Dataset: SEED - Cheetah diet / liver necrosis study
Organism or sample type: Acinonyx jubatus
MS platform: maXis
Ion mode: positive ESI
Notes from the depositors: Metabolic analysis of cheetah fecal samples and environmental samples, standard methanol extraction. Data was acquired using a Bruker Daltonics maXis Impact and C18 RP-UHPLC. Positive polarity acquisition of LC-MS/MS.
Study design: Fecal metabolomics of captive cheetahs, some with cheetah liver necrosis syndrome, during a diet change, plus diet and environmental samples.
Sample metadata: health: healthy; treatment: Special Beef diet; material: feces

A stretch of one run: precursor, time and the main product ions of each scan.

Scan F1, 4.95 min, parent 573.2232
571.275|2.6 528.202|2.1 513.344|2.7 511.202|2.5 451.149|2.6
450.153|14.9 449.146|37.8 448.139|100.0 448.065|3.1 413.241|3.6
291.166|2.2 284.062|5.1 283.062|20.9 219.024|2.2 167.089|3.1
166.086|28.7 164.921|4.8 99.986|2.2

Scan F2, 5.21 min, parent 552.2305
547.222|17.1 531.211|7.4 530.216|26.0 529.214|84.8 513.199|7.8
512.206|23.5 511.204|100.0 495.191|9.6 494.194|20.0 493.193|78.9
449.256|7.3 432.251|9.4 431.248|31.7 414.240|24.7 413.236|83.4
411.223|5.1 396.230|17.7 395.225|64.4 358.285|5.5 357.279|15.6
215.178|4.6 175.105|4.4

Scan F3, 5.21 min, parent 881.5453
391.285|4.2 375.284|4.5 374.277|17.3 373.273|68.9 358.282|12.6
357.278|50.7 356.266|24.7 355.264|100.0 339.269|3.8 337.252|5.3
245.152|2.3

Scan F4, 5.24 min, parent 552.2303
548.230|5.8 547.225|25.9 531.208|7.4 530.217|20.3 529.215|81.5
513.204|9.4 512.206|23.5 511.203|100.0 495.193|4.4 494.198|24.5
493.194|72.6 449.263|5.9 432.253|6.3 431.249|30.6 414.240|19.9
413.237|84.0 397.273|3.9 396.228|19.6 395.226|64.5 358.281|4.3
357.277|14.4 147.117|3.3

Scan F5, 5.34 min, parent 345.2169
345.216|39.7 328.190|6.6 327.208|8.3 286.197|24.1 285.197|100.0
284.202|39.5 222.041|11.8 219.070|7.6 216.066|15.4 207.074|12.4
206.068|14.5 205.061|6.7 204.031|5.5 199.085|7.6 184.078|9.2
180.101|23.9 172.037|9.3 161.070|13.2 159.068|5.0 147.057|20.5
146.059|31.4 123.050|6.7

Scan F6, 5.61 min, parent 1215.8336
826.549|3.1 825.547|14.5 824.544|51.8 823.540|100.0 822.529|7.0
821.524|13.7 805.531|2.0

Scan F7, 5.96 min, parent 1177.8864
787.599|3.5 786.596|13.3 785.592|23.9 768.585|2.5 767.582|4.6
393.299|3.4 376.292|7.4 375.289|28.7 359.285|5.1 358.282|40.8
357.279|100.0 340.271|2.4 339.268|9.2

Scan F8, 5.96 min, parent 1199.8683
809.581|2.9 808.578|11.0 807.574|19.3 434.296|3.3 433.292|12.9
417.288|4.1 416.285|26.0 415.282|100.0 357.278|2.1

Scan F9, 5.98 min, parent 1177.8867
787.600|3.7 786.596|13.3 785.592|24.3 768.586|2.6 767.582|4.9
393.299|3.5 376.292|8.4 375.289|30.4 359.285|5.9 358.282|46.4
357.279|100.0 340.271|2.9 339.268|11.1

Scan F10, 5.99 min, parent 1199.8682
809.583|2.8 808.578|10.3 807.575|18.7 434.296|3.4 433.293|13.0
417.288|3.9 416.285|26.2 415.282|100.0 413.266|7.3 357.279|2.2

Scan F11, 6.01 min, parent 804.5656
608.922|2.4 608.417|3.2 447.240|2.1 433.292|10.3 416.285|14.1
415.281|81.8 414.269|25.6 413.266|100.0 411.265|3.2 410.257|2.1
409.311|2.0 408.312|2.7 373.275|3.2 358.283|8.8 357.278|32.4
356.268|2.2 355.262|4.0 339.268|2.0

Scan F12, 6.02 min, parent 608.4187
467.269|6.7 465.251|10.2 450.262|6.2 449.256|30.2 448.246|12.8
447.242|50.7 431.246|19.6 430.234|10.5 429.232|29.2 413.238|6.4
411.263|12.2 410.757|8.5 410.258|17.3 402.258|6.0 359.282|5.2
358.281|33.3 357.278|100.0 355.262|9.8 339.266|5.4 337.255|5.1
247.169|5.0 215.180|6.3

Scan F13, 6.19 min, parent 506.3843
488.372|8.0 471.366|42.1 470.364|100.0 340.270|11.2 339.268|78.6
321.256|38.4 297.223|9.9 257.188|8.0 243.176|9.0 229.155|12.0
227.181|9.1 225.165|11.3 215.179|18.9 214.141|17.4 211.146|12.2
201.163|14.8 177.127|9.3 173.134|8.8 161.133|8.5 132.101|75.3
107.086|8.2 86.096|19.9

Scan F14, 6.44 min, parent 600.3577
597.356|4.1 596.353|13.6 595.351|33.8 585.317|3.2 579.352|5.1
578.345|41.8 577.342|100.0 561.332|2.1 560.335|13.4 559.331|35.8
541.316|2.6

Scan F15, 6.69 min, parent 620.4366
559.022|4.8 558.016|34.6 541.009|11.4 540.005|100.0 494.001|3.4
478.989|5.5 477.990|38.7 475.994|17.9 457.983|5.8 455.990|12.9
416.954|4.9 415.972|12.8 414.967|3.6 413.978|13.0 393.971|20.2
353.957|4.3 351.961|7.3 331.952|10.6 289.944|3.6 269.937|3.8
248.986|3.7 125.990|3.5

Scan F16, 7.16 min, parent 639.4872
639.481|28.1 376.242|6.8 375.241|48.3 358.233|28.3 357.231|95.2
341.223|5.4 340.225|23.4 339.220|100.0 339.172|4.3 323.257|3.8
322.214|6.6 321.209|25.4

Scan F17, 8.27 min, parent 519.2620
519.264|100.0 363.174|13.5 307.109|8.6 158.963|5.0

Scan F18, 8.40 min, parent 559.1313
559.131|100.0 359.070|2.0 358.067|3.0 357.068|10.0 356.071|2.0
355.068|3.2 302.058|3.4 301.059|7.1 300.061|2.0 299.066|2.8
288.010|2.3 287.009|4.7 285.009|5.1 283.050|3.2 281.053|2.5
268.997|3.3 227.038|3.0 226.039|2.9 225.061|7.1 224.066|4.1
223.064|8.7 209.029|2.7

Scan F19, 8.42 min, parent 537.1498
371.100|14.4 363.177|7.2 357.069|20.2 356.072|22.4 355.070|100.0
300.066|8.9 299.063|35.1 297.080|7.8 287.009|12.2 286.011|19.7
285.009|46.1 281.053|23.0 267.999|10.8 266.997|45.9 256.262|16.2
227.040|6.3 225.043|36.1 224.063|14.3 223.063|44.9 207.035|9.0
149.043|7.5 73.047|9.0

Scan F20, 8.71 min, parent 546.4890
546.490|100.0 529.470|16.6 528.474|27.2 298.346|16.4 184.888|16.6

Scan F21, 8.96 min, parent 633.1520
633.150|100.0 431.081|2.1 374.095|2.0 373.097|3.5 361.023|3.0
359.026|2.3 358.064|5.9 357.065|11.6 356.071|5.8 355.065|5.8
301.060|5.2 300.063|2.3 299.062|5.3 287.005|4.5 283.261|2.0
281.054|2.5 227.036|2.0 225.048|4.0 224.062|4.6 223.064|4.1
149.042|2.6 73.045|2.1

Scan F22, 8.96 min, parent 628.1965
429.086|8.8 372.101|9.8 371.101|18.0 359.029|19.3 357.067|16.7
356.070|32.7 355.070|100.0 341.018|10.9 300.061|9.0 299.061|36.2
297.082|8.4 287.005|5.6 286.008|6.1 285.009|31.0 281.052|19.9
266.999|14.1 225.044|17.7 224.064|9.3 223.062|52.1 207.033|7.6
149.046|7.2 73.046|6.6

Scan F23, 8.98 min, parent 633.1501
633.148|100.0 373.101|3.7 361.026|3.0 359.029|2.8 358.067|4.7
357.067|17.5 356.072|9.2 355.069|11.9 301.057|4.8 300.066|4.4
299.062|6.8 287.010|5.0 286.003|2.5 285.007|6.5 283.048|3.3
281.051|3.2 268.993|2.4 267.000|2.6 225.058|8.3 224.064|4.0
223.063|10.2 149.044|2.9

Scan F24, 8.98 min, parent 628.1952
429.086|9.3 373.092|6.7 372.102|9.4 371.101|21.6 359.028|22.5
357.068|18.4 356.072|34.8 355.070|100.0 341.018|10.1 300.064|7.5
299.062|39.4 297.082|6.8 286.008|8.4 285.010|35.3 281.051|21.3
266.999|18.3 225.044|19.5 224.063|9.3 223.063|46.2 207.031|8.6
149.045|6.7 73.046|8.3

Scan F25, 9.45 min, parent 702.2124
445.121|6.5 430.092|7.8 429.087|22.8 371.099|22.0 360.027|11.0
359.026|25.7 357.068|22.3 356.071|34.3 355.068|100.0 341.016|18.2
300.060|11.3 299.063|34.6 297.080|10.4 286.011|6.5 285.009|20.2
282.050|7.9 281.050|17.9 266.997|8.3 225.042|10.6 224.062|9.2
223.062|32.7 167.053|7.3

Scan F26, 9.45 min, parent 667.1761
430.089|13.6 429.089|28.7 400.982|9.0 361.030|14.0 360.025|22.7
359.029|100.0 355.069|34.1 343.009|14.8 342.018|14.1 341.020|62.6
311.292|31.6 299.059|16.3 285.010|9.5 281.052|12.3 266.998|8.6
239.096|25.7 225.042|28.3 221.087|13.7 167.055|9.6 149.045|18.3
147.064|12.0 91.056|8.7

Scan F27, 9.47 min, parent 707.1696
707.170|100.0 431.084|3.0 373.101|3.6 371.101|2.2 361.028|3.2
360.034|2.2 359.028|3.1 358.067|3.1 357.067|11.1 356.073|6.2
355.068|8.3 343.015|2.3 301.059|2.7 300.062|3.5 299.062|5.4
286.008|2.4 285.011|2.0 281.051|2.4 225.050|2.2 224.064|2.8
223.061|5.7 73.047|2.4

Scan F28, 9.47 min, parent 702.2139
431.086|7.9 429.087|25.2 373.097|10.9 372.099|7.4 371.100|20.4
360.027|12.0 359.029|27.4 357.069|24.0 356.071|32.0 355.070|100.0
341.017|18.8 300.064|9.3 299.062|39.7 297.083|8.2 285.009|23.6
281.051|20.4 266.997|14.6 225.042|15.1 224.062|8.9 223.063|35.5
167.055|7.8 149.045|7.4

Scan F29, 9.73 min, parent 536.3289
499.275|26.1 426.806|6.5 421.229|17.4 381.800|5.8 367.175|6.2
366.171|21.8 365.166|73.8 355.069|16.9 336.805|6.8 310.114|14.6
309.106|77.9 300.304|6.4 299.307|11.6 286.006|6.5 285.009|5.4
283.281|7.9 282.277|100.0 281.291|15.0 266.999|5.9 254.045|8.3
253.042|51.3 147.117|9.0

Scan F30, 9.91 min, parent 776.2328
445.123|8.7 430.089|8.1 429.089|25.2 373.094|10.3 372.103|11.8
371.101|31.8 360.030|13.9 359.028|34.5 357.066|24.4 356.069|35.6
355.070|100.0 341.017|20.2 300.063|14.0 299.062|42.7 297.081|8.8
285.009|20.0 281.051|27.4 266.997|10.0 225.044|11.4 223.062|33.4
167.055|8.7 149.045|9.0

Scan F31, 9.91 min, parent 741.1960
429.087|16.0 416.040|15.0 415.038|33.5 360.028|22.4 359.028|56.6
355.070|30.9 344.976|11.8 341.018|28.3 301.059|19.3 300.060|31.9
299.061|100.0 285.008|16.7 283.045|11.4 282.051|18.8 281.050|64.4
240.097|11.6 239.094|30.0 225.042|20.0 221.083|20.8 167.055|24.8
149.044|35.7 147.065|20.4

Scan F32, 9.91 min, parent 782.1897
782.190|100.0 431.096|4.0 373.101|3.5 372.101|5.3 371.101|4.0
361.027|3.5 360.027|3.9 359.067|4.3 359.028|4.1 358.073|7.1
357.068|16.6 356.072|8.4 355.070|9.4 343.016|3.3 301.059|3.1
300.058|3.1 299.059|5.0 287.008|5.5 285.013|4.1 283.049|3.1
225.064|3.2 223.063|7.7

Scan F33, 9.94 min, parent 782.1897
782.187|100.0 431.088|3.0 373.097|5.6 372.098|4.3 371.103|3.6
361.026|6.4 359.063|3.3 359.029|5.3 358.072|3.2 357.067|12.3
356.069|11.0 355.072|9.3 302.059|3.1 301.057|5.4 300.063|3.2
299.063|7.0 287.003|2.8 282.055|3.8 281.053|3.3 224.063|3.1
223.060|2.8 149.045|4.1

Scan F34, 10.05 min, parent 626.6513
625.041|6.4 624.032|67.2 623.033|100.0 622.022|3.6 560.027|3.3
559.015|5.2 542.006|11.2 541.001|9.0 540.016|4.7 478.996|5.3
477.991|5.3 476.998|4.2 457.998|4.7 456.982|3.2 455.987|3.1
396.967|3.7 394.977|4.9 355.068|7.8 292.932|5.0 266.998|3.6
223.061|4.2 190.898|6.8

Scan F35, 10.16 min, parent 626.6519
625.042|9.2 624.036|73.7 623.032|100.0 622.952|3.0 560.029|3.6
559.027|6.7 542.011|7.5 541.010|14.3 540.005|3.0 478.993|6.6
477.988|4.1 477.000|4.4 416.969|3.4 414.983|3.5 394.978|3.7
393.972|3.7 355.069|6.7 353.953|3.9 299.065|4.4 290.927|3.1
191.903|3.0 190.900|4.3

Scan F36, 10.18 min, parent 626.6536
625.033|7.2 624.033|63.7 623.957|3.6 623.031|100.0 622.020|4.0
559.021|6.1 542.019|7.7 541.009|17.5 456.980|3.7 415.976|4.1
413.981|3.2 395.975|3.5 394.971|4.2 393.970|5.5 383.202|3.2
359.032|4.8 356.073|3.9 355.073|8.4 299.056|4.9 225.041|5.3
223.063|5.7 190.903|4.4

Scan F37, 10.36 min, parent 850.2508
446.118|6.4 445.121|11.0 431.087|6.9 430.087|9.1 429.087|23.7
373.099|9.0 372.100|13.8 371.101|35.7 360.028|8.9 359.028|21.8
357.069|18.7 356.071|28.4 355.069|100.0 341.018|14.0 300.063|7.0
299.062|25.6 297.081|9.4 285.010|11.3 281.051|13.7 266.998|4.9
223.065|15.6 149.044|5.4

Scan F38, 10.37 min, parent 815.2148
429.091|8.3 416.034|8.4 415.035|13.5 359.028|23.8 357.067|21.6
356.070|32.1 355.070|100.0 344.975|7.5 341.019|11.7 300.062|14.0
299.060|53.4 285.010|24.8 282.053|9.1 281.050|26.0 266.999|8.6
239.095|37.3 225.042|16.8 221.084|23.0 167.055|13.1 149.044|17.6
147.066|15.3 73.046|9.1

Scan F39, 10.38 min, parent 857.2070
857.205|64.9 855.206|100.0 447.120|4.1 433.080|4.2 432.089|5.8
431.083|5.0 374.099|4.3 373.097|7.8 361.026|6.9 360.059|4.4
359.067|9.5 358.064|10.5 357.068|25.4 356.071|17.8 355.068|9.5
343.017|6.7 301.060|5.9 300.059|4.5 299.068|6.5 282.049|4.9
223.066|5.3 190.898|4.1

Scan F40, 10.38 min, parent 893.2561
446.125|7.6 445.122|8.9 431.088|7.3 430.088|9.3 429.088|25.6
415.036|9.0 372.102|10.4 371.101|22.9 359.028|26.3 357.067|22.1
356.071|33.2 355.070|100.0 341.017|12.6 300.061|7.4 299.061|28.3
297.081|10.2 285.010|12.7 281.053|19.0 239.095|12.0 225.043|7.4
223.063|15.2 167.054|7.4

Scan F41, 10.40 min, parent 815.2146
429.088|7.8 415.036|11.9 400.987|8.3 359.029|20.3 357.067|20.2
356.070|34.6 355.069|100.0 342.020|7.5 341.019|11.1 301.061|7.7
300.061|13.9 299.062|54.7 285.010|26.2 281.051|25.3 266.999|13.2
239.095|33.1 225.042|19.9 221.082|23.3 167.056|10.6 149.044|20.8
147.065|18.1 73.046|9.8

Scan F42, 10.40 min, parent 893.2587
445.118|8.3 430.087|9.7 429.089|25.9 415.035|11.6 373.090|8.1
372.103|12.6 371.101|30.2 360.030|7.3 359.028|24.7 358.066|7.9
357.067|18.6 356.070|25.0 355.070|100.0 341.020|15.4 299.061|30.6
285.012|10.3 281.051|12.7 266.997|7.1 239.096|13.8 223.061|16.6
221.084|8.9 167.055|9.6

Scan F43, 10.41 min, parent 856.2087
856.204|100.0 432.086|15.8 431.085|23.7 429.085|17.9 374.101|15.8
373.095|18.0 372.100|19.1 371.102|18.9 362.029|14.2 361.029|25.8
360.030|16.3 359.028|19.5 358.067|31.2 357.069|78.6 356.069|59.1
355.069|52.8 300.057|15.0 299.063|29.5 285.006|16.8 281.050|22.2
223.063|27.4 149.044|15.4

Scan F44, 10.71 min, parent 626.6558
625.041|6.6 624.035|62.8 623.033|100.0 622.025|7.6 560.022|2.9
542.007|9.7 541.011|15.6 479.995|3.1 479.002|4.1 476.997|7.2
458.986|3.5 457.996|3.4 457.000|2.9 414.984|4.0 359.028|3.6
355.073|10.1 353.955|3.8 351.961|3.2 299.059|4.2 247.932|3.1
190.899|3.9 125.092|3.1

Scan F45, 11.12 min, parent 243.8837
243.883|71.5 190.901|69.3 184.985|22.5 176.953|11.9 174.957|19.8
166.098|16.4 163.964|12.7 161.968|30.1 158.153|66.3 153.937|11.4
151.940|12.6 146.980|17.9 145.954|17.8 144.981|49.3 143.958|48.2
135.926|18.9 133.929|25.8 131.960|11.6 125.085|10.6 124.086|100.0
121.965|28.3 115.963|16.9

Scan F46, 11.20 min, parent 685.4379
685.436|100.0 190.903|0.9

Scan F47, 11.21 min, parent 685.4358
685.437|100.0 190.902|0.8

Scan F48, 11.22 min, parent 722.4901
686.442|30.5 685.435|100.0 665.459|2.4 664.458|13.3 663.452|23.7
609.398|2.6 608.394|15.9 607.391|30.7 552.332|13.9 551.328|37.1
497.274|2.0 496.268|9.3 495.265|34.8 439.206|4.9

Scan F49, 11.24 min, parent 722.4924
687.438|2.0 686.440|30.8 685.436|100.0 665.458|3.4 664.458|9.5
663.452|21.4 609.392|2.5 608.394|13.2 607.391|32.0 553.340|2.6
552.333|14.6 551.329|33.9 496.273|9.7 495.265|28.1 440.205|3.2
439.207|6.2

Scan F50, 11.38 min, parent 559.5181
559.517|100.0 557.324|1.7

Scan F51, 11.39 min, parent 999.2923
503.103|9.3 446.121|8.4 445.122|20.6 431.090|14.3 430.086|17.0
429.088|40.9 415.038|7.6 373.099|18.7 372.099|18.8 371.101|49.7
360.025|6.5 359.029|34.8 357.065|18.9 356.073|34.1 355.069|100.0
341.019|17.8 299.059|25.9 297.081|8.7 285.009|15.2 281.051|18.4
239.095|7.8 223.062|17.0

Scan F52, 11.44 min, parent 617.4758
615.568|3.0 615.493|3.0 561.519|8.5 560.519|40.8 559.518|100.0
558.018|14.8 541.008|4.0 540.008|47.2 477.987|16.1 475.996|11.9
455.989|9.4 415.974|5.4 413.973|11.1 393.968|13.6 353.954|3.7
351.957|5.9 331.959|5.3 329.962|4.8 289.942|3.7 287.952|5.0
269.938|4.4 267.945|3.5

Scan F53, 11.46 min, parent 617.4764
615.584|5.6 561.532|6.1 560.517|42.1 559.519|100.0 558.014|10.1
540.004|40.9 478.980|3.0 477.987|11.0 475.989|6.6 457.979|3.6
455.987|9.1 415.972|6.5 413.973|6.3 395.969|3.1 393.967|10.3
391.975|4.3 353.953|3.3 331.952|4.5 311.947|3.0 291.936|3.1
287.951|2.9 248.981|3.9

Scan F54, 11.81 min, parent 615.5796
615.580|100.0 204.985|0.8
